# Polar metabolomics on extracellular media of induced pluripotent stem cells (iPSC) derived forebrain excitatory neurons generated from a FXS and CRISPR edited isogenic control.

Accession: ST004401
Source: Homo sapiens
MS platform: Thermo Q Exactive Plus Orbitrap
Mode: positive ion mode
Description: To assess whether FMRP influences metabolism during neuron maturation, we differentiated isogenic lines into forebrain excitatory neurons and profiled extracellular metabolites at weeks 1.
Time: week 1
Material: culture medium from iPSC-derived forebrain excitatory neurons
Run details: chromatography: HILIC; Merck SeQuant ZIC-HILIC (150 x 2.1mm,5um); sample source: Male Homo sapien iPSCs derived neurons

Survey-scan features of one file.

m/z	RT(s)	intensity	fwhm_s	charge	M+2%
122.081	26	3.5e4	29	-	-
140.107	28	4.0e4	61	-	-
182.129	28	3.6e4	93	-	-
221.103	28	3.1e4	23	-	-
152.082	29	2.1e5	122	-	-
181.133	29	2.8e4	12	-	-
145.097	31	1.3e5	122	-	-
212.106	31	4.1e4	25	-	-
272.185	31	2.9e4	15	-	-
199.108	32	4.5e4	77	-	-
112.040	32	4.0e4	55	-	-
134.118	32	3.8e4	38	-	-
283.165	32	3.8e4	25	-	-
208.133	32	3.3e4	6	-	-
118.123	32	3.0e4	13	-	-
157.988	32	2.7e4	9	-	-
197.092	32	2.6e4	9	-	-
200.128	34	3.1e4	10	-	-
406.167	35	3.4e4	12	-	-
126.128	35	2.7e4	19	-	-
191.129	35	2.6e4	15	-	-
131.060	36	1.1e5	45	-	-
179.081	36	3.8e4	26	-	-
101.060	36	3.6e4	35	-	-
114.103	36	3.5e4	25	-	-
152.093	36	3.5e4	25	-	-
321.115	36	3.4e4	10	-	-
164.101	36	3.2e4	10	-	-
438.379	36	3.0e4	29	-	-
152.107	38	4.4e4	65	-	-
159.100	38	3.9e4	17	-	-
144.077	38	3.5e4	36	-	-
240.170	38	3.0e4	22	-	-
163.133	39	5.5e4	35	-	-
141.983	39	3.4e4	19	-	-
213.094	39	2.8e4	6	-	-
203.093	41	3.7e4	28	-	-
177.066	41	3.5e4	41	-	-
175.087	42	3.8e4	41	-	-
171.076	42	3.6e4	10	-	-
163.075	44	4.0e4	58	-	-
296.051	44	3.9e4	41	-	-
164.071	44	3.6e4	35	-	-
211.108	44	2.9e4	22	-	-
173.092	44	2.8e4	13	-	-
83.086	45	4.1e4	15	-	-
175.090	45	3.3e4	7	-	-
203.184	45	3.0e4	31	-	-
193.108	47	1.2e5	119	-	-
118.082	47	8.3e4	28	-	-
160.901	47	5.5e4	16	-	-
137.090	47	4.5e4	33	-	-
174.055	47	3.8e4	25	-	-
118.092	47	3.6e4	13	-	-
122.081	47	3.6e4	12	-	-
136.051	47	3.4e4	12	-	-
212.105	50	3.6e4	7	-	-
206.117	50	2.8e4	16	-	-
122.071	51	3.8e5	71	-	-
126.066	51	2.9e5	121	-	-
143.118	51	1.5e5	121	-	-
102.055	51	4.7e4	93	-	-
191.085	51	4.4e4	63	-	-
141.139	51	4.0e4	31	-	-
196.080	51	3.9e4	36	-	-
225.123	51	3.7e4	93	-	-
177.102	51	3.5e4	12	-	-
157.989	51	2.9e4	15	-	-
136.087	52	4.4e5	122	-	-
151.098	52	2.7e5	122	-	-
128.082	52	2.0e5	121	-	-
139.087	52	1.8e5	119	-	-
121.076	52	1.5e5	112	-	-
223.075	52	4.2e4	32	-	-
177.139	52	3.5e4	16	-	-
141.085	52	3.1e4	6	-	-
148.087	54	2.3e5	122	-	-
154.097	54	2.2e5	122	-	-
150.066	54	1.1e5	119	-	-
228.123	54	4.7e4	93	-	-
227.103	54	4.0e4	55	-	-
178.086	54	4.0e4	49	-	-
134.097	54	3.8e4	17	-	-
200.093	54	3.5e4	19	-	-
130.154	55	7.3e4	23	-	-
232.119	55	4.7e4	83	-	-
215.158	55	3.9e4	13	-	-
169.142	55	3.6e4	9	-	-
146.071	55	3.6e4	28	-	-
217.105	55	3.1e4	10	-	-
175.123	55	3.0e4	15	-	-
118.082	57	8.8e4	25	-	-
170.129	57	5.1e4	67	-	-
183.078	57	3.0e4	20	-	-
114.128	58	2.5e5	121	-	-
199.152	58	4.4e4	103	-	-
223.119	60	3.7e4	22	-	-
221.074	61	3.5e4	33	-	-
193.095	61	3.4e4	10	-	-
159.100	61	3.4e4	64	-	-
83.086	61	2.7e4	7	-	-
106.087	63	2.3e5	103	-	-
192.088	63	4.9e4	102	-	-
187.144	63	4.5e4	76	-	-
158.093	63	4.5e4	55	-	-
131.156	63	4.4e4	28	-	-
160.087	63	3.8e4	55	-	-
128.144	63	3.8e4	17	-	-
213.094	63	3.6e4	33	-	-
165.066	64	3.8e4	16	-	-
149.096	64	3.7e4	10	-	-
171.076	64	3.7e4	45	-	-
277.095	64	3.6e4	20	-	-
208.108	64	3.6e4	16	-	-
197.092	64	3.6e4	38	-	-
196.133	66	4.4e4	74	-	-
212.105	66	4.3e4	7	-	-
234.149	66	2.9e4	9	-	-
198.149	67	4.0e5	106	-	-
335.157	67	4.6e4	29	-	-
194.137	67	4.1e4	52	-	-
178.035	67	3.3e4	22	-	-
125.082	68	2.1e5	123	-	-
130.154	68	8.2e4	26	-	-
118.082	68	8.2e4	31	-	-
130.155	68	6.7e4	16	-	-
222.112	68	6.0e4	89	-	-
175.087	68	4.6e4	19	-	-
200.128	68	4.6e4	57	-	-
189.123	68	4.4e4	60	-	-
158.986	68	4.0e4	23	-	-
114.103	68	3.8e4	32	-	-
127.062	68	3.5e4	17	-	-
157.988	68	3.2e4	15	-	-
138.103	70	1.5e5	121	-	-
156.113	70	4.0e4	67	-	-
240.170	70	3.6e4	13	-	-
188.107	70	3.5e4	19	-	-
131.165	70	3.3e4	9	-	-
152.093	71	3.1e4	9	-	-
118.092	73	4.1e4	19	-	-
224.114	73	3.9e4	55	-	-
136.051	73	3.7e4	15	-	-
141.983	73	3.6e4	15	-	-
208.170	73	3.4e4	9	-	-
223.075	73	3.0e4	12	-	-
184.133	73	2.9e4	22	-	-
126.103	74	1.8e5	119	-	-
164.107	74	4.7e4	49	-	-
135.055	74	3.8e4	63	-	-
112.040	74	3.8e4	45	-	-
326.280	74	3.6e4	20	-	-
88.051	74	3.0e4	10	-	-
209.201	76	4.6e4	33	-	-
149.074	76	4.5e4	73	-	-
163.075	76	3.8e4	48	-	-
112.059	76	3.8e4	19	-	-
137.090	76	3.7e4	45	-	-
210.124	76	3.6e4	38	-	-
123.075	76	3.1e4	38	-	-
139.061	76	3.1e4	15	-	-
214.984	76	2.6e4	7	-	-
125.071	77	4.3e5	61	-	-
212.105	77	4.1e4	13	-	-
111.044	77	3.8e4	35	-	-
373.086	79	4.3e4	10	-	-
335.157	79	4.0e4	35	-	-
101.116	79	3.7e4	23	-	-
272.185	79	2.9e4	15	-	-
87.100	79	2.7e4	10	-	-
122.071	80	3.6e5	52	-	-
149.082	80	2.5e5	121	-	-
138.066	80	2.3e5	122	-	-
118.083	80	7.4e4	45	-	-
207.018	80	7.3e4	60	-	-
118.123	80	4.6e4	73	-	-
140.107	80	4.1e4	47	-	-
192.113	80	3.3e4	13	-	-
169.068	80	3.1e4	16	-	-
74.099	82	3.4e4	9	-	-
215.158	83	3.2e4	19	-	-
221.074	83	3.2e4	19	-	-
174.055	84	3.9e4	49	-	-
193.002	86	3.9e4	19	-	-
212.105	86	3.5e4	7	-	-
438.379	86	2.6e4	16	-	-
179.118	87	3.9e4	13	-	-
141.139	89	3.5e4	55	-	-
109.040	89	2.8e4	12	-	-
238.180	90	2.9e4	16	-	-
337.296	92	4.0e4	48	-	-
145.076	92	3.7e4	31	-	-
214.984	92	3.5e4	16	-	-
112.059	92	2.9e4	15	-	-
146.118	93	1.5e5	95	-	-
128.107	93	9.9e4	121	-	-
177.033	93	5.0e4	73	-	-
157.170	93	4.9e4	71	-	-
178.130	93	4.1e4	65	-	-
147.080	93	3.9e4	19	-	-
116.090	93	3.8e4	38	-	-
149.096	93	3.7e4	26	-	-
146.071	93	3.7e4	20	-	-
194.104	93	3.5e4	84	-	-
175.090	93	3.3e4	22	-	-
149.074	93	3.2e4	28	-	-
147.092	93	3.2e4	25	-	-
157.061	93	3.2e4	6	-	-
84.064	93	3.2e4	41	-	-
164.071	93	3.1e4	10	-	-
85.077	95	3.3e5	121	-	-
123.055	95	2.9e5	61	-	-
155.154	95	1.9e5	113	-	-
118.082	95	9.5e4	58	-	-
129.139	95	5.2e4	58	-	-
208.181	95	4.8e4	103	-	-
212.084	95	4.6e4	32	-	-
178.114	95	4.4e4	15	-	-
144.077	95	4.1e4	70	-	-
88.051	95	3.9e4	20	-	-
230.139	95	3.9e4	86	-	-
136.051	95	3.6e4	12	-	-
281.125	95	3.2e4	20	-	-
175.123	95	2.8e4	10	-	-
159.121	95	2.5e4	7	-	-
195.122	96	9.0e4	71	-	-
212.105	96	4.2e4	12	-	-
158.081	98	4.3e4	102	-	-
158.040	98	3.5e4	13	-	-
196.080	98	3.1e4	12	-	-
234.918	99	4.8e4	86	-	-
122.081	99	4.5e4	49	-	-
157.989	99	4.1e4	22	-	-
179.118	99	3.5e4	7	-	-
107.049	99	3.3e4	29	-	-
74.099	99	3.1e4	19	-	-
163.133	100	4.8e4	45	-	-
210.079	100	4.0e4	54	-	-
252.025	100	4.0e4	61	-	-
114.075	100	3.8e4	77	-	-
296.051	100	3.7e4	41	-	-
269.211	100	2.7e4	10	-	-
105.074	100	2.7e4	29	-	-
206.154	102	2.1e5	48	-	-
142.098	102	7.6e4	119	-	-
71.061	102	5.4e4	96	-	-
252.048	102	5.3e4	109	-	-
208.133	102	5.0e4	73	-	-
222.149	102	4.3e4	61	-	-
178.131	102	4.3e4	26	-	-
250.093	102	3.6e4	13	-	-
178.061	102	3.6e4	28	-	-
164.118	102	3.5e4	73	-	-
181.133	102	3.4e4	31	-	-
199.108	102	3.3e4	7	-	-
127.062	102	3.1e4	23	-	-
550.628	102	3.0e4	19	-	-
131.126	103	6.5e4	103	-	-
208.023	103	6.0e4	47	-	-
187.108	103	4.2e4	48	-	-
133.101	103	4.2e4	32	-	-
126.075	103	3.9e4	61	-	-
158.986	103	3.7e4	9	-	-
113.035	103	3.3e4	26	-	-
232.169	103	3.2e4	15	-	-
192.124	103	3.1e4	16	-	-
221.103	103	2.9e4	12	-	-
132.121	106	8.2e4	115	-	-
251.054	106	5.3e4	55	-	-
237.164	106	4.4e4	13	-	-
209.103	106	3.8e4	16	-	-
162.066	106	3.8e4	20	-	-
170.165	106	3.6e4	16	-	-
175.087	106	3.5e4	12	-	-
169.068	106	3.4e4	16	-	-
206.117	106	3.3e4	9	-	-
169.142	106	3.1e4	42	-	-
208.119	106	3.0e4	19	-	-
245.150	106	2.8e4	13	-	-
238.199	108	1.5e5	41	-	-
83.086	108	3.3e4	33	-	-
215.158	109	3.6e4	22	-	-
156.113	109	3.6e4	17	-	-
170.129	109	3.5e4	25	-	-
141.085	109	3.0e4	12	-	-
207.157	111	3.9e4	29	-	-
221.074	111	3.1e4	12	-	-
107.061	112	4.8e5	13	-	-
124.087	112	4.8e5	12	-	-
211.180	112	7.7e4	30	-	-
212.084	112	4.1e4	22	-	-
191.085	112	4.1e4	42	-	-
178.114	112	4.0e4	9	-	-
351.119	112	3.9e4	6	-	-
193.002	112	3.2e4	9	-	-
179.119	112	3.2e4	12	-	-
147.080	112	3.0e4	12	-	-
127.123	114	3.8e5	14	-	-
311.126	114	1.5e5	9	-	-
199.217	114	1.1e5	20	-	-
182.190	114	8.7e4	22	-	-
141.051	114	3.9e4	17	-	-
156.138	114	3.3e4	55	-	-
225.131	115	1.0e5	74	-	-
628.195	115	8.9e4	10	-	-
554.176	115	6.9e4	9	-	-
702.213	115	6.9e4	9	-	-
776.231	115	6.3e4	7	1	-
445.120	115	5.7e4	6	-	-
200.093	115	3.7e4	13	-	-
200.128	115	3.6e4	10	-	-
193.095	115	3.5e4	7	-	-
371.101	116	1.5e5	9	-	-
223.064	116	8.0e4	9	-	-
463.130	116	3.9e4	6	-	-
180.129	118	4.7e4	93	-	-
207.124	118	3.3e4	9	-	-
448.328	119	3.2e5	9	-	-
703.213	119	1.6e5	4	-	-
434.312	119	1.1e5	6	-	-
297.082	119	5.0e4	7	-	-
432.238	121	1.9e5	7	-	-
414.215	121	9.1e4	6	-	-
119.049	121	8.1e4	6	-	-
404.207	122	3.7e5	10	-	-
681.231	122	2.5e5	23	-	-
105.070	122	2.1e5	10	-	-
267.123	122	1.6e5	4	-	-
118.065	122	1.2e5	17	-	-
508.100	124	2.7e5	16	-	-
258.243	124	1.1e5	9	-	-
104.475	125	4.1e5	4	-	-
469.818	125	3.4e5	14	-	-
195.005	125	2.9e5	13	-	-
283.058	125	2.2e5	14	-	-
104.362	126	3.6e5	11	-	-
469.811	126	3.6e5	14	-	-
149.000	126	1.4e5	14	-	-
255.159	126	1.3e5	17	-	-
74.605	126	9.9e4	11	-	-
97.026	128	4.0e5	8	-	-
470.470	128	3.8e5	14	-	-
160.062	128	3.5e5	11	-	-
117.785	128	2.2e5	10	-	-
137.046	129	2.9e5	13	-	-
121.101	129	1.3e5	24	-	-
240.180	131	4.2e5	7	-	-
470.008	131	1.2e5	16	-	-
223.154	131	1.1e5	11	-	-
228.196	132	1.6e5	17	-	-
408.187	134	4.8e5	11	1	-
456.129	134	2.8e5	10	-	-
169.086	134	9.8e4	10	-	-
192.102	134	7.9e4	10	-	-
99.044	134	5.8e4	9	-	-
279.093	135	2.4e5	13	-	-
97.065	135	2.0e5	21	-	-
123.081	136	4.7e5	11	-	-
353.047	136	8.1e4	9	-	-
258.243	136	7.8e4	11	-	-
200.165	136	7.6e4	27	-	-
125.096	136	5.3e4	10	-	-
166.086	138	2.9e5	22	-	-
136.087	138	1.7e5	10	-	-
520.333	138	1.4e5	11	-	-
458.143	138	1.0e5	13	-	-
137.096	138	9.3e4	17	-	-
230.175	138	9.0e4	9	-	-
111.081	138	8.6e4	19	-	-
288.253	138	7.8e4	16	-	-
229.089	138	7.3e4	14	-	-
336.201	138	6.4e4	7	-	-
133.101	138	5.0e4	10	-	-
206.008	138	3.8e4	7	-	-
120.081	139	3.2e5	23	-	-
236.128	139	3.2e5	10	-	-
442.112	139	3.1e5	9	-	-
476.306	139	2.3e5	9	-	-
983.243	139	2.3e5	21	1	-
230.248	139	2.0e5	10	-	-
272.258	139	1.2e5	9	-	-
703.212	139	1.2e5	10	-	-
514.108	139	1.1e5	9	-	-
95.086	139	1.0e5	17	-	-
279.170	139	9.9e4	13	-	-
109.101	139	9.5e4	14	-	-
101.060	139	7.3e4	16	-	-
494.130	139	6.8e4	10	-	-
150.091	139	6.4e4	52	-	-
548.121	139	5.1e4	9	-	-
198.185	141	1.1e5	7	-	-
180.175	141	1.0e5	7	-	-
163.112	141	9.8e4	56	-	-
208.169	141	8.7e4	10	-	-
154.123	141	6.3e4	29	-	-
183.102	141	6.1e4	16	-	-
171.116	141	4.5e4	13	-	-
433.181	141	3.9e4	9	-	-
432.280	142	2.9e5	11	-	-
778.284	142	2.6e5	7	-	-
